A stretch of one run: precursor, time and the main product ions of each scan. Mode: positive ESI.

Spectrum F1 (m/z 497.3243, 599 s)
155.010 100
184.073 54
98.984 50
104.108 26
173.024 23
495.338 16
315.165 14
294.180 13
229.053 12
311.183 12
258.106 11
293.180 11
355.322 11
451.241 11
185.079 10
240.104 10
329.196 10
313.276 10
494.341 9
343.692 9
211.037 8
246.997 8

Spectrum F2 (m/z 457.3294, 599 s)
457.326 100
107.085 13
293.174 12
221.191 11
315.158 11
329.200 10
161.127 9
311.188 9
203.169 8
127.171 8
163.071 8
261.125 8
309.171 8
165.052 7
137.053 7
455.317 7
195.001 7
316.170 7
174.073 7
150.102 7
281.091 7
149.014 7

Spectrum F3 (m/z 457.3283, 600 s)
457.328 100
163.151 13
455.316 13
133.098 12
151.072 10
161.132 10
321.270 8
423.320 8
137.058 8
233.180 8
107.084 7
337.204 7
315.158 7
175.147 7
199.146 7
329.157 6
355.216 6
311.195 6
163.007 6
245.188 6
208.115 6
345.717 6

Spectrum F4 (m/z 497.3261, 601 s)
184.073 100
155.009 75
98.984 31
104.108 20
458.280 18
119.080 18
495.347 17
341.291 15
185.072 13
213.013 13
477.227 12
313.271 12
495.297 11
147.014 11
109.104 11
187.986 11
190.162 11
197.077 11
220.171 11
411.233 11
359.239 10
137.065 10

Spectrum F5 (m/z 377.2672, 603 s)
377.265 100
337.204 64
131.001 43
319.193 37
320.198 31
338.206 30
112.028 24
149.012 18
339.201 17
264.234 10
356.225 10
291.164 9
341.198 8
355.215 8
263.237 8
161.129 8
323.189 7
95.087 7
206.126 6
149.059 6
223.049 6
309.173 6

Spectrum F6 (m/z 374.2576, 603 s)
337.204 100
319.193 87
131.001 73
197.117 28
149.012 26
338.206 22
223.049 20
320.196 19
112.028 16
263.236 15
355.214 10
112.991 9
167.020 8
206.123 8
95.086 7
243.142 6
121.100 6
98.977 5
137.132 5
321.201 5
132.005 5
133.099 4

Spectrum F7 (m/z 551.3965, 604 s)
374.257 100
197.118 68
337.205 63
243.142 52
374.759 51
131.002 50
319.194 47
206.124 33
112.028 27
338.209 20
184.074 17
223.048 15
369.333 15
263.236 15
149.013 15
375.259 14
393.232 10
320.198 9
375.760 6
163.147 5
95.087 5
175.148 5

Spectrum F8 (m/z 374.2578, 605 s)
337.204 100
131.001 72
319.194 71
149.011 26
338.208 22
263.237 21
223.048 20
197.119 19
112.028 17
95.087 13
320.197 12
206.124 9
161.134 8
123.115 7
243.142 7
245.224 7
112.991 6
133.102 6
321.202 5
121.103 5
135.114 5
147.118 5

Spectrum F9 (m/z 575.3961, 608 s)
221.119 100
398.257 56
131.002 30
398.759 28
337.204 22
367.196 19
399.259 18
319.194 15
374.258 12
197.118 10
374.767 9
184.100 9
149.010 8
181.088 8
263.235 8
212.111 8
104.107 7
206.122 7
184.072 6
535.281 6
222.121 6
320.202 6

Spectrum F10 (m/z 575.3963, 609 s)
221.118 100
398.256 44
131.002 30
398.757 26
367.195 21
337.204 20
184.073 18
197.118 18
222.119 15
149.009 13
535.271 10
374.255 10
399.263 9
184.098 9
131.084 9
123.118 8
368.195 8
107.083 8
193.103 7
112.990 7
212.115 6
319.193 6

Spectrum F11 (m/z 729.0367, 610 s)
374.259 100
374.760 57
377.267 39
197.119 13
375.260 13
337.206 8
319.195 7
243.143 7
378.269 5
206.124 5
131.002 4
337.273 3
375.761 3
393.231 3
263.237 3
376.254 2

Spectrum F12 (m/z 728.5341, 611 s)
374.259 100
374.760 45
377.266 26
375.260 13
197.119 11
319.194 7
337.205 7
243.142 6
206.124 3
131.001 3
393.231 3
375.761 3
378.269 3
376.253 2

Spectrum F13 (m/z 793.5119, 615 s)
337.205 100
393.231 94
319.193 73
439.235 33
338.206 28
386.256 19
320.198 18
394.233 18
355.216 14
386.758 12
440.240 11
209.118 9
374.757 8
374.254 7
343.194 7
321.192 6
337.274 6
263.234 5
339.208 5
655.460 5
387.262 5
393.730 4

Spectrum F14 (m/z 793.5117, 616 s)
337.205 100
319.193 73
393.230 72
439.236 31
394.233 22
338.208 21
320.197 17
386.256 16
386.761 15
337.275 8
209.119 8
440.240 8
184.069 7
355.213 6
395.236 5
343.189 5
374.257 5
655.451 4
321.205 4
387.261 3
147.117 3
191.176 3

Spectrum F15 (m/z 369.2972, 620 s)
369.296 100
325.198 19
319.188 16
173.011 16
309.280 15
323.227 14
158.994 14
231.145 14
322.226 14
131.000 14
338.227 11
263.232 11
130.967 10
339.219 10
331.132 9
166.987 9
161.132 9
350.757 9
286.125 9
191.154 8
243.112 8
119.085 8

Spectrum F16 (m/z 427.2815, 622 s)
427.280 100
425.213 52
365.191 43
366.196 16
281.135 15
425.268 13
317.181 9
309.124 8
369.146 8
207.063 8
149.133 7
151.077 6
328.149 6
335.194 6
167.104 5
409.298 5
189.163 5
425.330 5
191.182 5
369.293 5
131.001 5
319.191 5

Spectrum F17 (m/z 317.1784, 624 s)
317.178 100
110.975 9
261.109 8
131.086 8
97.968 8
124.992 7
245.106 7
287.130 7
227.094 7
219.118 7
209.077 6
121.102 6
151.044 6
133.031 6
168.100 5
169.051 5
203.057 5
205.082 5
164.067 5
165.064 5
135.111 5
156.122 5

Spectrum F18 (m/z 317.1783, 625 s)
317.179 100
110.974 15
112.993 10
119.088 10
149.133 10
227.098 9
137.030 8
261.117 8
279.126 8
167.041 8
95.089 8
159.093 7
187.131 7
209.077 7
186.050 7
149.087 7
190.053 6
211.019 6
300.174 6
301.264 6
168.093 6
119.017 6

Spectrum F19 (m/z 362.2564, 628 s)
317.178 100
131.002 66
335.190 55
337.204 47
360.360 42
295.194 40
223.046 30
331.212 30
149.011 29
313.208 29
318.185 29
268.300 29
336.191 26
319.193 21
338.209 19
91.053 19
355.219 18
269.303 17
321.168 16
112.026 16
206.130 15
95.088 15

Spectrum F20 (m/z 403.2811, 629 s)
403.279 100
317.176 30
335.182 30
171.114 26
401.263 25
117.073 23
139.003 22
121.100 21
187.151 21
147.117 21
213.163 19
203.127 19
201.165 18
285.225 18
133.979 18
185.080 16
188.101 16
271.127 16
331.214 16
189.100 15
295.240 15
131.086 15

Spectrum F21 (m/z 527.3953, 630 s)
341.304 100
362.256 27
319.193 23
210.126 23
362.756 21
231.142 20
112.028 18
313.203 18
131.001 17
98.983 17
342.307 17
350.259 15
387.253 14
184.071 14
155.009 13
350.758 13
223.049 12
337.202 10
173.022 10
197.119 10
375.259 9
267.272 9

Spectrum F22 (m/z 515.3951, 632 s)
350.257 100
350.756 84
295.194 75
231.142 73
331.215 64
387.242 59
223.047 50
149.010 42
313.203 38
210.128 37
131.001 31
375.263 31
351.261 30
314.204 28
313.268 28
243.141 22
232.143 21
239.230 21
345.211 20
112.028 19
363.224 18
376.762 18

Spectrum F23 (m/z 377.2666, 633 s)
377.265 100
311.190 81
293.178 75
329.201 44
345.210 14
131.002 13
163.148 12
149.013 11
91.056 10
147.122 10
135.116 9
319.198 8
210.126 8
123.044 8
331.210 8
289.252 8
312.194 8
161.134 7
203.186 7
145.100 7
269.226 7
341.181 7

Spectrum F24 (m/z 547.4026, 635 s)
311.189 100
293.179 68
329.200 29
312.192 18
294.183 12
330.205 8
487.281 4
313.192 3
315.173 2

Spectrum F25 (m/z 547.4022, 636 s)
311.189 100
293.179 75
329.201 37
312.192 18
294.181 14
330.205 7
487.273 6
476.218 4
545.403 4
313.188 4
184.073 3
236.158 3
151.075 2
521.252 2
135.118 2

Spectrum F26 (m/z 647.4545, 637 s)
339.219 100
337.204 60
319.195 54
321.207 49
311.189 28
395.245 27
340.221 24
357.224 22
393.238 16
293.176 16
320.193 14
338.209 13
165.094 13
394.229 12
317.177 10
330.202 10
411.307 10
335.191 9
645.442 9
355.218 8
98.977 7
365.229 7

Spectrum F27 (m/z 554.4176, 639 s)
376.271 100
244.150 96
339.220 67
112.028 59
376.772 51
223.048 47
375.262 40
321.209 33
131.002 24
197.119 22
375.767 18
243.143 17
149.012 17
357.232 16
207.131 14
337.205 14
319.193 13
340.226 13
395.245 11
206.123 10
299.193 10
413.256 10

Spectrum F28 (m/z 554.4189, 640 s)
376.273 100
244.151 85
112.028 85
339.221 65
376.773 49
375.265 44
321.209 41
223.047 40
131.001 35
197.117 29
375.766 27
337.204 23
340.224 17
149.011 15
319.195 14
243.142 14
357.234 14
322.212 11
207.130 10
265.255 10
245.150 10
299.193 9

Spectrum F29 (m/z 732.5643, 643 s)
376.275 100
379.282 79
376.776 44
244.151 16
377.274 13
380.285 9
375.265 7
339.221 5
321.210 3
375.766 3
378.270 3
377.776 3
395.246 2
207.132 2

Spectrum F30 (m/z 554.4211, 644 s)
376.273 100
339.221 47
376.773 44
244.150 41
321.210 31
131.001 14
223.049 13
112.028 11
357.232 11
377.276 10
207.132 9
149.012 9
322.212 7
340.222 7
395.246 7
339.288 6
198.126 6
375.265 6
413.256 5
378.269 4
377.776 4
245.151 3

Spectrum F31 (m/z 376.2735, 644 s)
339.220 100
321.209 76
131.001 41
357.230 23
223.047 22
340.223 22
322.212 15
244.150 14
149.012 14
112.028 11
207.132 9
339.288 7
376.268 6
95.087 5
265.250 5
337.200 5
341.221 4
198.126 4
135.116 4
319.192 4
98.975 4
358.229 3

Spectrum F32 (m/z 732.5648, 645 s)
376.275 100
379.283 82
376.775 44
244.151 15
377.275 12
380.285 9
375.265 5
339.220 5
321.210 4
378.269 3
377.776 3
395.247 2
375.767 2
339.289 2

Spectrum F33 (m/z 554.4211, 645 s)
376.273 100
376.774 68
244.149 50
339.219 46
321.209 35
131.001 17
223.049 16
377.274 16
207.132 15
112.028 15
357.230 13
340.224 11
395.246 10
339.287 9
322.213 7
375.264 6
265.252 6
198.126 6
413.255 6
378.274 5
377.777 5
135.118 5

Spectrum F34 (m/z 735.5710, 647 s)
379.283 100
376.273 35
380.285 22
376.775 19
377.275 8
244.150 5
381.287 3
339.220 2

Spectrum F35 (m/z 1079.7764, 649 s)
367.194 100
368.196 28
723.485 13
724.486 6
369.199 4
385.207 4

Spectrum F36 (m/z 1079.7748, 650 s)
367.195 100
368.197 23
723.484 11
724.487 6
369.198 3
385.205 3

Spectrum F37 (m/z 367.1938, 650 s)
367.193 100
337.204 39
237.077 16
319.194 15
197.057 15
321.211 14
167.035 13
339.211 13
191.031 13
188.036 12
211.063 12
105.003 11
289.117 11
341.253 11
119.017 10
324.238 10
231.074 10
323.246 10
209.050 9
359.263 9
161.131 9
145.100 9

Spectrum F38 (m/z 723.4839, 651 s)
367.194 100
368.284 31
368.196 21
379.280 18
376.274 15
369.284 14
236.163 13
368.784 12
376.773 9
365.267 9
380.277 8
377.279 8
207.072 7
369.203 6
244.152 6
367.771 6
363.764 5
265.251 5
223.051 5
339.223 4
385.202 4
397.277 4

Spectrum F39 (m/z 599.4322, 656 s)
337.205 100
319.193 69
543.341 20
338.207 19
320.195 16
355.216 7
104.107 5
321.224 4
544.347 4
339.211 3
303.213 3
541.333 3
146.981 3
321.195 2
397.365 2

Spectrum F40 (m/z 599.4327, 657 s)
337.204 100
319.193 89
338.206 24
543.341 21
320.196 20
355.214 10
104.106 7
146.981 4
321.200 3
321.224 3
339.207 3
303.214 3
544.345 3
356.221 2

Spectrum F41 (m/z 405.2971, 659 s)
337.204 100
319.194 71
338.206 40
405.299 36
320.198 29
403.285 17
355.216 11
157.099 8
205.157 8
173.132 7
105.074 7
389.307 6
93.073 6
201.180 6
182.061 5
224.981 5
339.187 5
120.097 5
246.231 5
123.119 5
204.123 5
323.219 5

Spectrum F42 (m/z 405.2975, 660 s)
337.204 100
319.195 59
405.297 41
320.195 20
355.212 14
338.210 13
403.281 10
147.116 8
339.225 7
135.115 7
123.041 7
284.133 6
371.254 6
403.413 5
187.153 5
307.221 4
389.301 4
360.217 4
117.071 4
133.097 4
360.369 4
190.157 4

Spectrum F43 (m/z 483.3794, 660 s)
483.378 100
481.367 25
453.372 16
454.358 9
339.215 9
321.276 8
319.193 7
337.203 7
481.311 7
187.039 6
467.350 6
325.241 6
204.095 5
480.317 5
381.316 5
338.204 4
455.361 4
149.132 4
166.084 4
310.306 4
184.079 4
273.180 4

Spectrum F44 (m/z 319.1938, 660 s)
319.194 100
239.095 14
119.018 12
110.976 12
105.067 12
163.149 12
263.232 10
123.046 10
107.085 10
213.079 9
105.002 8
189.159 8
115.978 8
137.095 7
193.155 7
165.126 7
111.117 7
151.150 7
183.102 7
236.159 7
123.081 7
299.146 7

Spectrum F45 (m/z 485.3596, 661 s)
485.359 100
483.379 11
453.374 3
454.367 1
482.420 1
161.128 1
482.366 1
131.003 1
187.035 1
369.214 1
337.207 1
315.226 1
444.275 1
481.254 1
367.196 1
481.687 1
305.257 1
345.314 1
227.112 1
220.100 1
129.065 1
223.099 1

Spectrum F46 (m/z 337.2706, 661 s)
319.192 100
170.995 42
189.004 33
185.014 32
130.998 27
320.196 24
167.037 24
172.991 22
337.268 21
142.985 21
142.991 21
151.005 21
225.044 20
156.979 20
307.196 19
211.006 19
174.993 17
167.013 17
149.133 17
199.028 17
200.998 17
321.209 16

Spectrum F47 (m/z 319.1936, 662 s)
319.193 100
135.116 12
105.072 12
147.118 12
196.078 12
175.155 12
189.169 12
109.097 11
110.973 10
133.032 9
252.097 9
104.998 9
119.014 9
111.983 8
271.125 8
181.157 8
155.107 7
168.050 7
84.003 7
119.086 7
153.128 7
213.071 7

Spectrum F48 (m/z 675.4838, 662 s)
337.204 100
319.195 77
369.212 51
339.220 42
321.207 33
355.215 27
338.208 24
675.481 23
343.194 16
395.242 15
355.262 14
320.195 13
370.206 13
379.283 11
357.231 10
656.474 9
365.234 9
375.234 8
329.247 8
340.227 8
344.199 7
322.214 7

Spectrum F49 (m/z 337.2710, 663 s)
319.195 100
337.274 39
185.011 33
320.197 24
176.985 24
170.995 24
151.001 23
153.991 23
169.013 23
321.206 23
179.021 22
174.992 22
213.034 21
193.053 20
153.023 20
109.102 20
165.001 20
131.001 19
184.988 18
156.976 18
159.010 18
157.022 16

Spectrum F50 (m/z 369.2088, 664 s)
369.207 100
367.191 25
110.974 17
109.100 15
135.114 15
307.195 15
337.188 15
157.016 14
279.113 14
201.170 13
271.108 13
177.164 13
337.212 13
158.031 12
209.055 12
121.099 12
175.145 12
287.116 12
149.131 11
172.122 11
219.071 11
323.182 11

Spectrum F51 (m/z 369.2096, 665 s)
369.211 100
149.135 21
123.118 19
339.212 18
367.195 15
341.202 15
194.060 15
189.158 13
193.047 13
201.161 13
321.211 13
133.100 13
199.065 12
327.222 12
175.148 11
229.925 11
161.133 11
193.197 11
337.211 10
265.109 10
251.092 9
205.055 9

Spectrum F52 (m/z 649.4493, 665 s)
369.209 100
370.212 30
367.195 12
337.272 6
368.197 6
371.211 5
343.190 4
335.159 4
353.233 3
649.447 3
387.217 3
184.074 3
388.218 3
647.453 3
629.451 2
627.237 2
319.194 2
373.211 2

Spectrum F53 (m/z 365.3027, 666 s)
319.192 100
337.204 54
365.299 17
338.208 16
320.192 13
339.217 11
321.207 10
119.000 8
340.224 8
159.118 8
359.220 7
145.098 7
153.019 6
130.997 6
161.131 6
237.090 6
323.180 6
177.084 5
156.977 5
132.005 5
189.059 5
119.015 5

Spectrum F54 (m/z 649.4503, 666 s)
369.210 100
370.213 27
367.194 17
387.222 8
337.203 6
368.194 5
319.191 5
337.273 4
371.218 4
343.191 3
305.251 3
353.230 3
647.484 3
388.226 2
630.236 2
647.444 2
335.163 2

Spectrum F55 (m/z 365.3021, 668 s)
337.205 100
319.192 77
365.300 36
355.210 25
338.205 19
320.198 19
321.205 18
133.100 14
339.213 12
159.043 11
322.231 10
265.109 9
317.187 8
223.100 8
287.177 7
193.061 7
227.052 6
131.001 6
121.063 6
313.210 6
341.175 6
324.230 6

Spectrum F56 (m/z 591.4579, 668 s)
591.458 100
321.240 19
293.208 18
337.209 5
319.197 4
530.368 3
343.192 3
369.214 3
589.436 3
575.370 3
533.250 3
322.241 3
565.275 3
339.217 2
533.261 2
320.196 2
137.061 2
589.394 2
295.212 2
334.158 2
357.292 2
492.854 2

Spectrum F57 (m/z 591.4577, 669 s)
591.457 100
293.210 16
321.240 14
533.254 6
337.204 4
294.212 4
322.242 3
344.190 3
329.205 3
320.201 3
353.177 3
415.356 3
184.074 3
409.356 3
319.192 2
575.369 2
334.150 2
323.187 2
511.307 2
339.221 2
534.245 2
588.479 2

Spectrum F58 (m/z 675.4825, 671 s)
337.204 100
369.208 62
367.189 51
319.193 43
339.220 42
349.229 27
370.216 24
355.217 24
675.486 19
345.208 18
313.208 17
325.206 17
368.203 13
673.550 12
343.191 12
673.469 12
340.223 11
321.154 11
338.210 11
357.230 11
184.072 11
375.226 11

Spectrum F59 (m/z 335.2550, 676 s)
295.195 100
313.205 89
331.214 77
335.254 19
332.218 17
257.239 16
225.035 14
333.259 13
152.999 11
151.074 11
319.190 11
257.181 11
239.095 10
233.081 10
170.994 9
314.207 9
123.068 9
243.100 8
333.319 8
296.197 8
151.151 8
166.986 8

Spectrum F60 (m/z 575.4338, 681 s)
337.204 100
319.193 70
320.199 26
573.427 24
355.220 18
573.412 16
338.215 13
339.206 12
558.306 12
313.173 10
543.437 10
357.237 9
175.090 9
433.291 9
235.050 9
288.156 9
178.092 9
381.260 9
547.439 8
263.120 8
418.725 8
323.248 8

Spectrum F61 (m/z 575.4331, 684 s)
337.205 100
319.194 57
338.208 40
573.416 20
320.197 19
339.219 14
355.215 13
356.213 11
104.105 10
184.074 10
321.208 10
376.778 9
316.709 9
319.070 9
338.170 8
103.070 8
271.023 8
573.297 8
396.214 7
151.108 7
259.238 7
320.264 7

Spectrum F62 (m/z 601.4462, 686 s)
339.220 100
321.209 68
319.193 56
337.205 52
357.231 31
340.223 22
338.209 12
320.195 10
322.214 9
355.209 8
599.424 7
325.210 5
356.216 4
221.154 4
135.115 4
173.126 3
109.100 3
341.228 3
363.227 3
543.347 3
598.410 3
183.109 3

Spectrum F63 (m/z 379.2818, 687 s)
379.280 100
185.010 44
377.264 29
199.002 28
184.990 27
189.005 24
339.222 22
170.993 22
174.991 22
167.005 20
190.005 20
337.181 17
130.999 17
201.018 17
336.181 16
153.019 16
145.017 16
181.052 15
341.234 14
172.990 13
128.985 13
187.000 12

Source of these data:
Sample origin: Mus musculus
MS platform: maXis
Preparation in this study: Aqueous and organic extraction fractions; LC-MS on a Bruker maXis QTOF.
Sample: extract: aqueous
Data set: Mouse dataset
MassIVE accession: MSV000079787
